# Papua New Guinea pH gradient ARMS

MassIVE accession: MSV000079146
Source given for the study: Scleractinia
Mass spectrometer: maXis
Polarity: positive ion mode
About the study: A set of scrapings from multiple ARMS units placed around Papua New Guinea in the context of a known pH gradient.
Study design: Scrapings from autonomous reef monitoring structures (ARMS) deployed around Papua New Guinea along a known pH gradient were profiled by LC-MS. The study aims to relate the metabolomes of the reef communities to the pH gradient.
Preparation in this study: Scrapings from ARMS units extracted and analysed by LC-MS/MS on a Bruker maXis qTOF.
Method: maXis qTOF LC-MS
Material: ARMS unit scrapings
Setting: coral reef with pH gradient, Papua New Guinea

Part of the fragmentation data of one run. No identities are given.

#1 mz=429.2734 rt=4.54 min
105.071: 365
107.967: 370
123.092: 618
123.108: 471
140.033: 377
149.128: 494
151.086: 823
163.145: 1482
174.143: 382
175.147: 612
181.102: 418
199.140: 359
201.111: 388
203.116: 588
205.099: 635
211.067: 424
217.159: 812
227.141: 488
229.156: 494
230.148: 365
239.175: 394
248.150: 377
282.188: 571
298.204: 394
308.195: 782
334.206: 370
341.269: 429
351.243: 3518
352.248: 471
369.252: 10000
370.257: 3135
371.263: 1030
387.261: 3130
388.265: 859
411.244: 370
429.274: 8828

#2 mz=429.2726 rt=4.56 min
105.073: 1005
119.088: 957
123.093: 1085
149.094: 989
153.108: 957
158.040: 845
158.972: 1276
162.092: 925
163.151: 1388
164.147: 989
175.150: 941
193.148: 1037
205.099: 829
211.142: 925
217.100: 909
218.157: 989
221.126: 1786
223.067: 829
227.142: 1675
228.134: 861
229.156: 893
240.186: 1100
253.097: 893
261.151: 877
267.168: 829
269.067: 893
307.916: 957
319.178: 909
320.199: 925
340.975: 1021
351.241: 3716
356.881: 925
369.253: 9683
370.257: 2408
387.267: 2233
429.274: 10000

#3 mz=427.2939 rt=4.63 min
109.103: 1584
125.021: 1268
133.099: 1700
138.050: 1499
161.102: 1355
164.018: 1499
164.914: 1499
181.084: 1643
188.097: 1614
194.114: 1700
200.882: 1556
211.996: 1124
215.041: 1124
228.131: 1643
232.926: 1095
249.164: 1614
263.136: 1815
272.924: 1527
273.904: 1210
289.902: 1556
305.033: 2075
307.050: 1412
315.039: 1700
322.101: 1326
346.117: 1326
352.227: 1383
357.257: 1499
361.903: 1210
366.853: 1499
367.272: 2795
369.255: 1182
377.175: 1355
385.237: 1153
385.298: 1210
417.251: 1383
427.294: 10000

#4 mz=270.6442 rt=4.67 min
95.088: 7466
105.073: 6646
107.087: 5547
132.000: 5410
142.933: 6025
157.813: 5479
159.117: 5000
161.134: 4658
186.088: 5068
188.917: 4590
197.109: 8491
199.147: 4932
200.116: 5000
200.158: 4863
213.113: 5205
213.134: 5000
215.090: 5752
244.132: 9180
244.720: 4863
253.135: 10000

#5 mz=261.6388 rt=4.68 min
105.065: 5659
107.088: 8290
110.974: 7366
128.028: 9607
142.973: 9076
147.115: 10000
149.004: 5393
151.015: 7896
154.035: 6448
155.003: 6710
161.097: 6448
161.127: 8159
166.153: 8290
179.097: 8159
179.907: 5393
180.926: 9076
192.101: 7235
195.951: 8421
197.134: 8028
208.148: 9207
212.936: 8945
214.163: 6448
220.093: 5921
225.090: 9076
249.063: 5659

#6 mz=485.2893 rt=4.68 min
117.070: 1213
129.075: 1564
158.085: 1725
161.178: 1375
172.124: 1321
175.147: 1375
180.067: 1482
181.097: 1321
188.917: 1321
201.111: 1240
203.142: 1752
210.088: 1591
210.131: 1186
238.143: 1294
241.190: 1213
297.082: 1186
332.230: 1832
337.248: 3477
338.256: 2264
348.011: 1375
361.093: 1591
412.284: 10000
413.288: 2695
414.298: 1267
430.295: 5605
431.237: 1186
431.277: 1294
431.514: 1186
439.838: 1401
440.231: 1213
449.288: 1348
452.203: 1213
461.374: 1617
467.765: 1887
469.226: 2291
470.291: 1482

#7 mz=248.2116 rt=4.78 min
114.914: 3645
119.086: 1605
120.998: 1438
121.026: 1572
124.109: 2207
140.925: 2241
146.110: 1639
148.085: 1740
149.057: 2007
149.128: 1572
149.899: 1472
150.111: 1740
150.129: 1940
152.000: 2040
154.026: 1705
155.085: 2374
156.085: 1605
162.074: 1472
164.145: 2642
165.150: 2542
169.065: 2274
170.161: 1605
174.882: 2441
176.116: 1873
178.147: 3679
190.136: 9565
201.108: 1907
204.154: 1805
205.116: 1505
206.190: 7358
207.205: 1907
232.179: 1805
233.194: 1505
234.195: 1873
246.195: 1472
248.211: 10000

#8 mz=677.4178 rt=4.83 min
141.036: 1010
144.046: 1483
158.955: 1199
209.022: 1514
213.072: 1420
217.100: 1735
222.895: 1167
226.963: 1577
250.095: 1262
300.926: 1609
310.169: 1356
311.165: 1577
331.161: 1356
336.148: 1199
355.019: 1735
377.179: 978
393.251: 1324
399.182: 1041
405.124: 1262
430.287: 1577
434.857: 1641
444.073: 1104
460.007: 789
464.839: 662
486.888: 1641
490.253: 1136
528.209: 1451
569.806: 1104
588.373: 1766
616.177: 1641
628.839: 1294
629.787: 1010
638.457: 789
657.418: 1010
668.857: 1483
677.426: 10000

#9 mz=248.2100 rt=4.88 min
96.026: 1161
105.070: 1957
107.086: 1659
109.100: 895
115.059: 995
119.084: 1294
121.090: 995
122.094: 1011
122.974: 978
126.128: 1177
133.100: 3367
134.097: 945
137.124: 929
147.114: 1045
149.096: 879
149.127: 1675
150.128: 1177
160.046: 929
162.130: 1094
164.143: 912
164.919: 912
175.118: 879
176.121: 1725
177.150: 829
178.158: 1210
187.051: 1128
189.159: 1111
190.136: 1011
190.167: 962
191.145: 829
206.160: 879
206.189: 10000
207.191: 2620
214.162: 879
231.196: 1194
248.209: 2040

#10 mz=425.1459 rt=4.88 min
80.090: 546
99.043: 612
126.891: 442
137.056: 546
140.026: 602
159.088: 517
162.942: 480
170.061: 1345
181.036: 649
184.974: 461
188.125: 508
202.083: 423
223.183: 649
224.068: 10000
224.102: 565
225.072: 1439
231.225: 546
242.077: 1843
243.079: 640
246.889: 452
265.084: 452
267.165: 508
275.049: 508
278.167: 461
282.177: 583
283.989: 583
287.093: 546
291.905: 442
295.185: 470
314.157: 565
322.387: 536
365.201: 555
389.995: 470
390.216: 818
408.226: 489
409.317: 433

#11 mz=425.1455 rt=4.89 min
159.096: 608
167.055: 732
170.057: 1116
184.069: 546
188.909: 595
193.065: 657
195.097: 583
199.992: 608
208.904: 608
217.071: 745
223.133: 720
224.065: 10000
225.068: 1266
226.190: 645
240.063: 633
242.076: 3264
243.085: 670
258.048: 682
291.123: 695
293.185: 819
294.368: 657
298.061: 620
302.171: 720
302.866: 707
305.066: 546
309.157: 608
325.977: 670
330.976: 620
364.874: 583
368.105: 558
391.230: 782
392.132: 682
408.224: 1104
423.200: 906
423.241: 657
423.286: 720

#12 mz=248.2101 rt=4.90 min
91.068: 2400
105.073: 1700
106.079: 1133
109.097: 1267
114.918: 1666
115.057: 2534
116.997: 1600
118.065: 1833
119.088: 1400
121.090: 1766
131.084: 1234
133.100: 2834
136.107: 1899
140.920: 1000
141.074: 2067
147.120: 1866
148.109: 1234
149.115: 1533
150.131: 2000
163.150: 1433
164.143: 4966
165.065: 1300
166.937: 1666
170.061: 1801
171.066: 867
184.945: 1500
189.164: 1733
193.043: 1801
201.953: 1200
202.950: 1766
206.190: 10000
207.165: 533
208.211: 2000
224.908: 1067
226.026: 2367
231.182: 1433

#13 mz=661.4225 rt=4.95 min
98.098: 1964
141.064: 1420
158.972: 997
228.133: 1510
252.900: 1208
267.122: 1088
276.175: 967
336.922: 1993
365.931: 544
377.170: 1118
396.169: 876
431.228: 936
435.238: 1782
444.148: 1178
458.182: 1510
495.789: 1329
511.065: 1118
565.254: 1782
605.375: 1027
612.152: 1450
649.324: 1602
659.387: 1510
661.428: 10000

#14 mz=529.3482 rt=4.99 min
107.967: 1215
118.964: 959
138.054: 5586
144.065: 1151
163.076: 1599
168.062: 1279
185.077: 1215
191.139: 1194
225.149: 1151
226.210: 1066
227.213: 1045
239.145: 1215
244.216: 1385
255.124: 1471
255.248: 1088
277.115: 1215
278.103: 1172
280.121: 1088
315.000: 1151
329.161: 1130
329.211: 1556
344.249: 1066
345.251: 938
362.237: 1130
384.090: 938
389.224: 1024
391.323: 1259
419.229: 938
428.295: 959
444.806: 959
454.789: 981
510.269: 1322
512.271: 1365
513.349: 1109
527.235: 1002
529.351: 10000

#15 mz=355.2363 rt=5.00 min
110.976: 5505
113.074: 2023
115.078: 5058
133.103: 5394
137.028: 4835
137.093: 7531
145.102: 5282
155.062: 6069
155.983: 6856
161.042: 5058
179.022: 6744
180.110: 2473
205.067: 5282
215.017: 3710
223.043: 4159
227.125: 3372
237.142: 4383
239.890: 3484
240.134: 5394
245.078: 3484
246.020: 6181
254.193: 5394
267.106: 5845
281.175: 4718
282.067: 5394
282.866: 4946
307.186: 4946
309.192: 4495
314.209: 5282
321.222: 4946
334.868: 4045
337.224: 10000
339.205: 4159
352.126: 4383
353.165: 2697
353.228: 4606

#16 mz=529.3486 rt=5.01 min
115.048: 1367
123.117: 1642
129.102: 2097
138.053: 1459
138.086: 1671
187.092: 1550
205.940: 1793
221.154: 1642
234.164: 1854
236.136: 1793
243.980: 1428
249.174: 1520
284.076: 1642
292.143: 1581
303.896: 1338
316.384: 1398
317.918: 1367
324.896: 1338
341.082: 2128
342.218: 1489
346.173: 1671
346.210: 1732
361.252: 2827
367.246: 1520
379.226: 1367
383.081: 1671
407.102: 1732
416.248: 1428
426.033: 1824
443.122: 1428
465.148: 1702
482.148: 1459
482.222: 1885
502.933: 1732
526.236: 1763
529.351: 10000

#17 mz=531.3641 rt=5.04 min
139.100: 1604
145.066: 1318
145.104: 1633
150.090: 1633
188.912: 1633
189.054: 1404
192.140: 1833
230.107: 1404
232.134: 1776
244.898: 1261
259.168: 1232
281.076: 1433
288.914: 1891
290.031: 1204
309.896: 1548
325.134: 1318
345.189: 1376
350.907: 1204
362.223: 1490
384.930: 1719
389.249: 1346
389.818: 1661
390.258: 1289
399.067: 1289
411.164: 1232
435.185: 1232
452.738: 1748
453.946: 2006
456.387: 1376
470.322: 1776
471.298: 1548
472.375: 1232
513.357: 1318
514.352: 1261
529.355: 8164
531.369: 10000

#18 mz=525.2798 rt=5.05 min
105.039: 1050
109.101: 1384
117.092: 1265
119.081: 1265
171.079: 1504
172.090: 1504
190.046: 1241
193.087: 1312
206.964: 1265
211.168: 1552
236.056: 1122
237.112: 1074
247.051: 1074
250.045: 1026
261.045: 1289
263.175: 1265
276.179: 1456
290.088: 1074
291.055: 1098
292.044: 1886
312.881: 1050
329.010: 1337
330.162: 1217
349.093: 1074
377.121: 1337
377.148: 1026
386.833: 1289
387.214: 1360
400.224: 1432
407.873: 1146
415.314: 1432
439.993: 1026
465.166: 1337
504.196: 1217
523.322: 1122
525.282: 10000

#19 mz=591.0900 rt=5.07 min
100.051: 928
119.066: 1008
121.066: 976
132.052: 864
139.149: 896
144.063: 784
148.114: 896
173.073: 800
186.045: 864
205.014: 928
206.037: 912
222.064: 800
223.028: 976
247.028: 1425
252.088: 928
327.956: 1569
332.060: 800
334.865: 832
341.097: 1120
342.248: 816
349.061: 1968
349.127: 752
350.068: 848
352.067: 752
367.074: 10000
368.073: 2512
369.074: 736
375.866: 880
385.093: 832
405.133: 1456
429.033: 928
463.883: 784
494.134: 816
496.149: 928
538.824: 944
588.427: 912

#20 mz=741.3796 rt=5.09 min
106.075: 1691
127.115: 1240
209.150: 3606
229.187: 1633
302.890: 1691
332.967: 1437
333.897: 1240
353.192: 1295
363.131: 1353
406.143: 1493
423.354: 1155
463.900: 1493
467.017: 1183
479.887: 1437
481.374: 8730
482.366: 3606
483.372: 1971
497.334: 1240
498.795: 1437
499.380: 10000
500.373: 5068
501.365: 1212
502.402: 1212
552.238: 1971
577.988: 1240
622.800: 1155
630.797: 1240
633.083: 1240
643.415: 1943
650.071: 1183
661.421: 2028
663.428: 1353
680.187: 1381
681.206: 1353
698.380: 2310
715.205: 1295

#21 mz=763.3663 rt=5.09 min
105.071: 1420
233.184: 1807
250.923: 1259
262.930: 1322
322.887: 1484
331.197: 1936
349.286: 1129
363.237: 1161
365.281: 1290
380.289: 1097
395.097: 1484
424.379: 1451
429.087: 1646
441.347: 1097
477.845: 1322
529.207: 1290
564.352: 1226
590.625: 2451
591.114: 1807
612.724: 1129
614.070: 1259
622.125: 2323
631.177: 1129
634.957: 1516
637.879: 1484
640.833: 1322
675.141: 1677
676.021: 1226
693.414: 1259
694.289: 1613
696.142: 1194
714.780: 1742
742.238: 1194
761.034: 1451
761.336: 1355
763.368: 10000

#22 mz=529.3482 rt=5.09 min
110.055: 1290
116.060: 1173
125.039: 1525
132.056: 1466
155.048: 1759
173.078: 1936
176.081: 1759
186.947: 1847
188.043: 1173
198.058: 1378
206.077: 1495
256.828: 1671
275.167: 1847
276.159: 1613
277.174: 1613
290.027: 1495
324.911: 1378
325.909: 1437
343.268: 1261
345.266: 1232
350.422: 1232
361.235: 2581
364.919: 1407
373.235: 1173
377.937: 1847
389.236: 2610
397.303: 2024
428.176: 1115
445.244: 1232
445.289: 2756
459.415: 1407
498.293: 2610
512.344: 1232
516.882: 1290
527.352: 1232
529.350: 10000

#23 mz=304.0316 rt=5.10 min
117.012: 4792
130.074: 4050
132.091: 4546
138.018: 4875
143.083: 4297
143.980: 4133
147.115: 4050
150.012: 5288
154.011: 4712
163.021: 4958
169.041: 5122
171.045: 5620
171.082: 8345
178.015: 5039
180.001: 5786
181.036: 6611
192.021: 5620
193.057: 4629
195.153: 5122
201.024: 4380
201.052: 5205
203.969: 4875
210.032: 9502
210.056: 4792
213.050: 10000
218.978: 4712
219.120: 5205
222.943: 5703
237.019: 8843
238.005: 4133
238.989: 6113
239.176: 4629
257.013: 8018
265.107: 5288
273.039: 5122
292.109: 4875

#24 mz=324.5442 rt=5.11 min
129.071: 2861
131.048: 1158
143.996: 1318
144.093: 1500
145.100: 3579
150.010: 1426
155.040: 1190
156.964: 1158
159.022: 1489
167.034: 1168
171.081: 5991
172.083: 1190
177.038: 1469
180.022: 1372
183.037: 1018
192.022: 1693
192.049: 2272
201.028: 4094
201.053: 6152
204.044: 1201
210.033: 10000
213.018: 954
213.053: 4126
219.039: 5146
220.987: 3655
222.061: 3376
225.054: 1179
237.019: 3892
238.996: 4609
240.001: 1179
255.029: 6045
256.027: 1318
257.003: 1832
273.041: 1608
275.023: 943
297.039: 1469

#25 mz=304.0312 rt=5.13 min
105.069: 5000
120.089: 4482
133.101: 4741
140.001: 4482
143.087: 8276
145.101: 4741
152.118: 5347
167.996: 5000
168.029: 4741
170.060: 5605
171.082: 8535
175.045: 5088
175.148: 4656
179.012: 5259
180.039: 5259
180.940: 5259
187.084: 4656
191.060: 4568
192.946: 4482
201.034: 5171
201.055: 5171
201.999: 5000
210.033: 10000
210.060: 7153
213.067: 6294
213.999: 4741
238.011: 4741
238.993: 7329
239.990: 5347
245.104: 5259
246.039: 4915
252.063: 7153
257.009: 5776
258.019: 4741
275.021: 5347
277.062: 4568

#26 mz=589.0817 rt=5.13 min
129.050: 307
131.049: 286
143.088: 265
159.964: 240
171.080: 580
172.084: 244
244.923: 244
251.009: 427
265.142: 244
283.045: 298
337.252: 236
341.098: 493
346.081: 290
364.058: 228
367.075: 10000
368.079: 2722
369.073: 311
373.062: 244
385.095: 414
395.042: 236
395.074: 265
404.060: 282
416.054: 236
425.049: 232
429.050: 381
445.064: 315
449.066: 336
458.559: 228
471.067: 323
476.572: 294
477.070: 356
477.578: 236
487.065: 294
490.558: 236
509.058: 232
529.556: 253

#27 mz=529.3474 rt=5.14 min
97.074: 1054
137.063: 1157
147.077: 1260
158.960: 1003
163.153: 1569
173.136: 1003
209.120: 1439
217.013: 1337
219.099: 1337
220.936: 1028
221.119: 977
226.224: 1208
229.103: 1490
240.091: 1697
248.098: 1080
314.083: 1182
337.157: 1131
345.239: 1388
347.256: 1362
360.043: 1594
366.138: 1414
387.069: 1388
389.243: 1414
390.853: 1080
398.781: 1311
425.295: 1362
427.284: 1208
429.253: 1105
445.194: 1311
445.291: 1003
447.309: 925
465.046: 977
465.184: 1054
501.774: 1234
527.331: 1490
529.348: 10000

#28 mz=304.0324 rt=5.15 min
115.008: 4824
129.005: 5791
142.076: 3596
145.102: 6143
152.015: 5791
156.155: 5352
158.968: 5000
159.043: 5879
160.992: 4473
179.004: 5176
182.077: 3948
183.037: 3860
183.123: 3860
184.069: 4561
185.016: 4211
189.016: 4124
189.167: 4824
191.019: 3772
197.101: 5176
201.027: 4736
205.915: 4824
210.120: 5967
210.949: 3684
212.145: 4473
221.001: 4124
224.906: 3684
228.935: 5176
237.009: 3948
238.946: 5176
244.136: 4912
255.027: 9033
255.131: 4824
262.118: 4736
263.195: 10000
267.022: 4385
302.137: 4824

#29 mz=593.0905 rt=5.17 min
185.037: 566
205.022: 1810
209.123: 409
222.123: 461
244.936: 540
247.034: 940
248.041: 487
269.199: 479
271.044: 426
277.046: 418
289.035: 479
308.228: 531
341.091: 1932
341.127: 540
349.064: 1436
367.076: 10000
368.081: 1541
369.075: 862
369.118: 540
374.159: 479
385.084: 522
400.699: 618
412.061: 418
419.112: 461
419.234: 461
430.049: 723
454.854: 574
455.440: 505
460.863: 426
495.840: 426
507.510: 409
514.167: 479
590.390: 426
591.093: 1332
591.363: 905
593.093: 627

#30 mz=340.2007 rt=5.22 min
99.041: 756
105.071: 1008
106.073: 696
107.082: 504
111.121: 1052
119.084: 622
121.022: 622
122.102: 800
127.057: 667
128.066: 652
130.087: 10000
131.086: 889
132.088: 474
133.097: 815
151.000: 726
166.960: 859
170.863: 607
200.130: 696
204.148: 652
209.169: 548
210.879: 326
223.014: 874
233.033: 711
238.097: 963
242.921: 652
252.170: 904
256.879: 726
261.110: 1037
264.093: 326
289.127: 622
292.119: 741
295.182: 356
297.961: 682
321.095: 978
325.320: 741
338.162: 845
